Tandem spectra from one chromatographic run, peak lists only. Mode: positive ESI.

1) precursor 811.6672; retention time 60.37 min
184.0866 (999), 627.5891 (134), 628.6624 (142), 751.5957 (849), 752.5942 (936), 793.7104 (329)

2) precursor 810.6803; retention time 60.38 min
146.9817 (608), 184.0730 (999), 605.5495 (261), 627.5303 (420), 751.5228 (89)

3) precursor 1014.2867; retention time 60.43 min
211.0556 (166), 253.0017 (159), 281.3248 (365), 299.2929 (178), 340.9114 (378), 343.8096 (164), 355.0902 (378), 356.2634 (298), 357.0575 (230), 368.8636 (144), 373.3423 (274), 403.1387 (158), 415.0503 (326), 429.1060 (238), 430.1459 (257), 431.0941 (624), 432.2314 (212), 447.1487 (584), 448.2175 (322), 504.2000 (205), 519.2925 (209), 521.2969 (596), 698.1031 (152), 776.1263 (176), 796.4945 (172), 805.5293 (173), 895.1311 (166), 901.0990 (234), 911.7692 (257), 953.9034 (278), 965.4392 (984), 968.7234 (230), 969.7903 (152), 979.1255 (160), 996.0582 (999), 996.6843 (394)

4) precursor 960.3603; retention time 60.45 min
309.2208 (257), 355.0821 (208), 361.4260 (167), 375.3125 (196), 496.2940 (259), 577.8623 (215), 592.6494 (160), 601.7003 (251), 636.6014 (159), 645.5342 (167), 655.8809 (203), 658.3282 (278), 675.5219 (157), 713.7012 (171), 730.9640 (160), 784.7625 (488), 787.4570 (187), 790.4918 (300), 810.6196 (158), 824.7773 (352), 837.5126 (230), 858.7024 (233), 870.9401 (189), 873.5011 (240), 897.4520 (160), 900.7909 (499), 902.0155 (514), 902.6792 (206), 915.8761 (272), 923.9708 (218), 925.1876 (199), 926.0905 (361), 928.4424 (318), 941.8810 (749), 942.5701 (999), 943.8480 (672)

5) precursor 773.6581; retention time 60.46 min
184.0100 (999), 632.6046 (159), 755.6738 (135)

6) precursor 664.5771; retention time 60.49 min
287.1718 (44), 288.1556 (72), 309.2204 (50), 311.2344 (49), 341.2605 (207), 342.2551 (431), 343.2641 (287), 362.2441 (51), 552.3416 (109), 607.4168 (106), 608.4103 (869), 629.5585 (252), 646.6060 (122), 647.5410 (999)

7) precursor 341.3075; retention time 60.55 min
81.0679 (200), 83.1094 (147), 95.0808 (329), 97.0889 (322), 109.0599 (269), 111.0692 (164), 123.0389 (205), 125.0392 (54), 137.0778 (160), 151.1084 (77), 165.0643 (45), 249.1905 (147), 265.1736 (57), 266.1894 (73), 267.1984 (510), 281.2552 (71), 285.2363 (999), 323.1617 (111), 324.8696 (266), 325.9415 (125)

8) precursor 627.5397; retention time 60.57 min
269.1797 (139), 287.1807 (88), 341.2740 (999), 341.9350 (49), 343.2002 (55)

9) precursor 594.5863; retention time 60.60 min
531.5599 (87), 549.5200 (197), 559.6379 (45), 576.6035 (999), 577.4836 (163)

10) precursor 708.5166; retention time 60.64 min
184.0732 (237), 185.0770 (54), 495.2655 (595), 551.3276 (999), 607.3905 (656), 663.4525 (153)

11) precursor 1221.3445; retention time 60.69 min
342.0797 (103), 355.1006 (189), 426.0842 (40), 429.0948 (136), 430.0631 (55), 491.5349 (171), 503.1454 (143), 504.1180 (187), 505.2139 (112), 578.5769 (116), 965.1898 (147), 1184.4944 (93), 1187.3296 (999), 1204.6183 (62)

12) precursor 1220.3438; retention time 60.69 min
267.0663 (53), 281.0526 (103), 341.0341 (53), 355.1142 (382), 429.0887 (272), 503.1386 (174), 756.2692 (48), 1169.2966 (124), 1184.7811 (395), 1185.3837 (999), 1186.0474 (75)

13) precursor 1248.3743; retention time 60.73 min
267.1049 (139), 281.1577 (220), 282.0872 (84), 325.1095 (245), 340.9997 (247), 342.1353 (61), 355.1665 (999), 356.2038 (58), 429.2130 (660), 430.1886 (665), 445.1883 (223), 446.1071 (85), 503.1026 (207), 504.2245 (582), 578.3935 (67), 724.5669 (119), 725.3610 (144), 964.4244 (130), 1169.0653 (97), 1170.4180 (236), 1185.0465 (45), 1186.3179 (981), 1230.9711 (146)

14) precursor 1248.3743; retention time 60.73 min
265.2024 (47), 267.0557 (100), 280.9977 (164), 325.1884 (180), 341.0878 (300), 355.1027 (999), 369.0465 (57), 371.1185 (284), 415.0488 (120), 429.1054 (648), 445.1452 (247), 503.1729 (751), 519.2063 (80), 667.0031 (64), 717.9966 (51), 940.6425 (90), 962.8713 (159), 1169.0587 (171), 1184.6595 (201), 1185.3894 (425)

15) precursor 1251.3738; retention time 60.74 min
268.9009 (61), 281.0278 (418), 282.0129 (82), 325.9261 (165), 326.9158 (208), 341.0486 (999), 342.1377 (124), 355.1392 (652), 356.1004 (433), 357.0196 (136), 358.2555 (150), 372.1679 (62), 373.0732 (119), 416.2612 (113), 429.1041 (540), 430.0658 (336), 430.8413 (51), 445.1793 (270), 448.5359 (137), 463.9493 (41), 502.9109 (383), 504.1174 (164), 505.2298 (223), 506.1031 (395), 577.1963 (148), 817.2792 (50), 1123.7349 (89), 1186.3771 (185), 1187.5500 (217), 1188.2157 (903)

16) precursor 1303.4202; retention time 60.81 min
322.2688 (50), 383.4626 (60), 429.9523 (84), 467.2515 (148), 559.6704 (47), 857.4023 (108), 921.4596 (86), 996.9949 (128), 1047.7992 (192), 1174.1725 (215), 1244.3159 (544), 1272.1438 (73), 1282.1614 (999)

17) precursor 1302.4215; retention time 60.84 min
433.1497 (700), 514.1667 (424), 527.7135 (345), 692.5381 (208), 750.6767 (169), 751.4991 (231), 935.8534 (999), 994.8524 (452), 995.7559 (423), 1020.8309 (278), 1029.9800 (309), 1045.4130 (698), 1096.8615 (728), 1111.9817 (788), 1243.9976 (590), 1253.0046 (261), 1258.0442 (610), 1283.8613 (353)

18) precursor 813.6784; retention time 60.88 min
184.0203 (999), 185.0316 (69), 627.5538 (52), 628.5697 (474), 753.7389 (63), 754.7190 (81), 795.7949 (155)

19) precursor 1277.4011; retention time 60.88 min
399.1198 (132), 429.3417 (348), 489.0536 (246), 579.1460 (134), 636.2556 (486), 639.2565 (350), 655.0481 (121), 670.4067 (159), 699.2186 (613), 733.0100 (176), 737.4877 (302), 757.4535 (252), 811.7571 (193), 812.4546 (346), 890.8416 (352), 906.1910 (225), 935.5438 (415), 971.3329 (367), 972.1764 (272), 996.1918 (492), 1016.1130 (231), 1069.3983 (232), 1148.1281 (303), 1151.7054 (298), 1187.2972 (492), 1190.3201 (239), 1196.8618 (165), 1217.3698 (282), 1218.5984 (452), 1219.2218 (999), 1231.8403 (162), 1248.5198 (210), 1260.4506 (159)

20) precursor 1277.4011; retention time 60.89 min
354.8983 (164), 488.2711 (147), 603.4158 (72), 669.5325 (447), 767.5229 (175), 799.3438 (157), 836.6542 (424), 837.9288 (114), 897.4791 (321), 980.1827 (137), 1037.3492 (252), 1038.0636 (189), 1170.6554 (112), 1175.7190 (340), 1192.6949 (286), 1217.6766 (172), 1218.2856 (999), 1219.5593 (302), 1243.0729 (288), 1247.6647 (422), 1250.3026 (511), 1258.9453 (315), 1260.2220 (306)

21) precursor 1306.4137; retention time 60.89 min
517.6278 (196), 826.0424 (547), 879.0406 (345), 997.7837 (999), 1014.9370 (455), 1182.6572 (468), 1214.6703 (244), 1221.6891 (74), 1248.8833 (164), 1270.3884 (112), 1275.6785 (171), 1276.3326 (673), 1288.5815 (285)

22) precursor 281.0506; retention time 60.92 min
95.0698 (91), 111.1034 (67), 123.1079 (113), 139.0900 (49), 151.0900 (48), 169.0803 (47), 175.2112 (43), 199.0917 (55), 205.1493 (60), 206.0945 (45), 207.1862 (60), 219.2108 (74), 221.1919 (270), 223.1638 (315), 225.1282 (125), 235.1894 (364), 238.8891 (139), 245.2921 (299), 262.2124 (64), 263.1761 (999), 264.2984 (126)

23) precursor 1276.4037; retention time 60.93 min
355.1273 (577), 415.2097 (171), 476.1658 (304), 478.4066 (540), 557.3312 (264), 649.5183 (182), 671.2080 (917), 845.0105 (154), 883.9014 (619), 938.5823 (245), 968.6753 (824), 970.0840 (999), 1044.9719 (314), 1062.0833 (143), 1105.9912 (298), 1110.4766 (546), 1112.1595 (749), 1211.2518 (243), 1217.4783 (352), 1218.1660 (533), 1223.2610 (420), 1233.8275 (662), 1240.1606 (327), 1258.2872 (566), 1260.5310 (896)

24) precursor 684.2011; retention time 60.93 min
149.0449 (357), 167.0554 (81), 221.0842 (390), 223.0634 (66), 225.0429 (320), 239.0948 (188), 266.9986 (53), 281.0513 (140), 285.0097 (261), 299.0617 (166), 341.0180 (698), 355.0699 (539), 359.0286 (999), 400.9845 (132), 418.9950 (62), 429.0885 (218), 475.0035 (50)

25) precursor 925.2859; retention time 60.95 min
223.0840 (140), 282.1345 (252), 315.2216 (139), 323.2983 (107), 327.9940 (182), 341.1098 (109), 355.1617 (205), 357.1087 (295), 371.1779 (391), 372.1691 (422), 374.4484 (128), 429.1333 (409), 431.2328 (112), 432.2518 (215), 432.8904 (135), 445.1715 (372), 446.3195 (144), 447.1965 (107), 448.2173 (498), 505.2412 (107), 521.6361 (153), 577.5698 (185), 627.5139 (113), 653.0372 (130), 655.1308 (131), 740.5990 (207), 743.6392 (119), 763.6757 (110), 785.7850 (454), 840.6556 (204), 865.6193 (215), 866.7853 (256), 880.7777 (208), 889.5790 (159), 906.9980 (658), 907.7719 (999)

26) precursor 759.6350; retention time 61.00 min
183.9933 (999), 618.6419 (298), 661.6161 (105), 741.7354 (147)

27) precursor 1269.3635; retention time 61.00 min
401.1406 (201), 445.2018 (270), 477.0201 (449), 489.0463 (408), 491.3831 (405), 536.0609 (305), 564.1946 (406), 565.1123 (999), 638.1815 (230), 642.4301 (307), 674.2786 (607), 702.3702 (528), 756.6753 (419), 781.7291 (210), 799.6976 (289), 825.3994 (581), 850.5420 (771), 880.6277 (479), 938.9697 (427), 996.9666 (339), 1003.7152 (163), 1039.9398 (581), 1045.6489 (344), 1047.1583 (804), 1079.8176 (425), 1083.1776 (603), 1099.2167 (272), 1127.8213 (391), 1155.4323 (591), 1166.1744 (850), 1207.9868 (762), 1216.1575 (265), 1250.9171 (435), 1251.9817 (191), 1253.3986 (583)

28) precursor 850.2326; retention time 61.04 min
237.0791 (999), 238.0796 (264), 239.0757 (231), 311.0982 (47)

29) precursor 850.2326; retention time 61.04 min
206.9792 (96), 237.0177 (999), 237.9790 (317), 238.9852 (308), 311.0283 (151), 312.0353 (48), 313.0278 (68), 355.0248 (88), 356.0097 (53), 357.0544 (58), 371.0335 (100), 372.1243 (47), 373.0380 (58), 385.1403 (42), 429.0982 (71), 431.0421 (62), 445.1135 (65), 446.1945 (52), 447.0985 (66), 461.1621 (43), 535.1033 (52), 708.6841 (60), 709.6654 (72)

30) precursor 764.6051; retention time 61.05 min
184.0732 (999), 185.0768 (247), 186.0775 (102)

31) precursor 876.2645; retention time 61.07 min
183.9868 (62), 237.0763 (107), 311.1665 (56), 371.1529 (46), 429.2442 (44), 690.6382 (74), 691.6927 (45), 733.6978 (75), 734.6405 (999), 735.6799 (335), 756.6316 (150), 757.5522 (44), 789.5137 (60), 791.6266 (44), 794.5970 (42), 799.3063 (130), 815.8312 (166), 816.5665 (229), 817.6544 (127), 818.6750 (65), 830.8110 (43), 857.8291 (195), 858.7134 (180)

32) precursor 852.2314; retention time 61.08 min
184.0732 (111), 237.0790 (999), 238.0795 (476), 239.0756 (603), 240.0765 (110), 311.0977 (42), 313.0948 (48)

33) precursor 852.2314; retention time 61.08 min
206.9922 (103), 207.9587 (57), 209.0101 (84), 237.0056 (999), 237.9883 (554), 238.9742 (758), 239.9667 (170), 240.9893 (55), 311.0518 (91), 312.0400 (78), 313.0884 (131), 343.1080 (56), 355.0923 (62), 356.0792 (47), 357.0328 (104), 358.0801 (50), 371.0651 (72), 372.1193 (76), 373.0467 (117), 374.0590 (47), 387.0722 (57), 429.1559 (55), 430.0929 (44), 431.1164 (95), 432.0357 (52), 433.0763 (50), 445.0817 (59), 446.0627 (49), 447.0731 (124), 448.0999 (87), 449.1103 (68), 461.0845 (74), 536.2028 (46), 710.6399 (90), 792.6353 (100), 793.6149 (107)

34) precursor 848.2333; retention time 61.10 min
207.0254 (88), 237.0667 (999), 311.0794 (154), 341.0518 (53), 355.0777 (133), 371.0714 (133), 385.1024 (58), 429.0923 (95), 445.0974 (149), 459.1262 (67), 533.1954 (41)

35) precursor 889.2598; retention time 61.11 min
184.0783 (118), 478.4389 (92), 591.4646 (69), 604.3237 (72), 605.4949 (67), 615.4772 (71), 629.4805 (112), 636.8376 (95), 668.2214 (59), 673.4896 (67), 681.9452 (88), 703.7037 (115), 704.6179 (92), 705.7148 (112), 706.6710 (83), 742.5956 (71), 743.7126 (70), 801.6335 (175), 802.6881 (79), 804.6395 (74), 807.7272 (144), 808.8711 (52), 825.9816 (125), 827.1693 (72), 828.6406 (274), 829.5966 (999), 830.7327 (236), 831.5790 (69), 832.7161 (60), 842.9730 (57), 843.8068 (247), 844.9370 (70), 845.8687 (52), 856.6975 (56), 870.7766 (235), 871.7997 (694)

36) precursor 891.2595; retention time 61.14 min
184.0596 (999), 640.1785 (55), 705.7090 (40), 706.6256 (139), 729.7587 (43), 749.5791 (61), 785.0575 (57), 803.5994 (74), 804.6735 (98), 808.6442 (44), 809.7805 (156), 827.8402 (103), 828.9525 (44), 831.1105 (196), 831.7875 (102), 832.7970 (79), 833.8025 (171), 845.9053 (41), 855.7827 (65), 872.7345 (42), 873.6841 (219)

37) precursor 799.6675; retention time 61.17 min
184.0468 (999), 658.6217 (143), 781.6870 (200)

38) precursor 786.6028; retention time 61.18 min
183.9732 (999), 184.9628 (71), 602.6155 (58), 603.5498 (43), 624.6385 (426), 645.6890 (70), 725.6179 (65), 726.5076 (524), 727.5222 (337), 768.6964 (93)

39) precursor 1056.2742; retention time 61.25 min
250.9216 (127), 264.9647 (74), 267.0666 (352), 268.0314 (111), 281.0251 (355), 282.0712 (187), 325.0340 (144), 326.1817 (41), 340.9626 (425), 341.9521 (230), 355.0522 (999), 356.0723 (643), 357.0589 (54), 359.0881 (41), 371.1594 (863), 372.1516 (340), 429.1160 (468), 430.2262 (396), 445.1716 (771), 446.2102 (342), 503.1271 (159), 504.1940 (96), 519.2115 (185), 520.2072 (155), 594.1443 (68), 651.7657 (49), 652.6211 (46), 668.3225 (52), 775.9344 (52), 1038.9520 (172), 1039.9423 (63)

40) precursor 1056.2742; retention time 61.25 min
250.9140 (105), 264.9375 (80), 266.9743 (204), 281.0109 (345), 324.8713 (171), 341.0426 (363), 355.0689 (999), 371.0241 (878), 415.0589 (47), 429.0657 (422), 445.1265 (751), 503.1324 (124), 519.1825 (192), 593.1460 (46), 1038.1605 (122)

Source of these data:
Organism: Mus musculus
Acquired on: LTQ Orbitrap Velos Pro
This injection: method: lipidomics LC-MS/MS positive mode, LTQ Orbitrap Velos Pro; time: 2 days; material: lung
Project: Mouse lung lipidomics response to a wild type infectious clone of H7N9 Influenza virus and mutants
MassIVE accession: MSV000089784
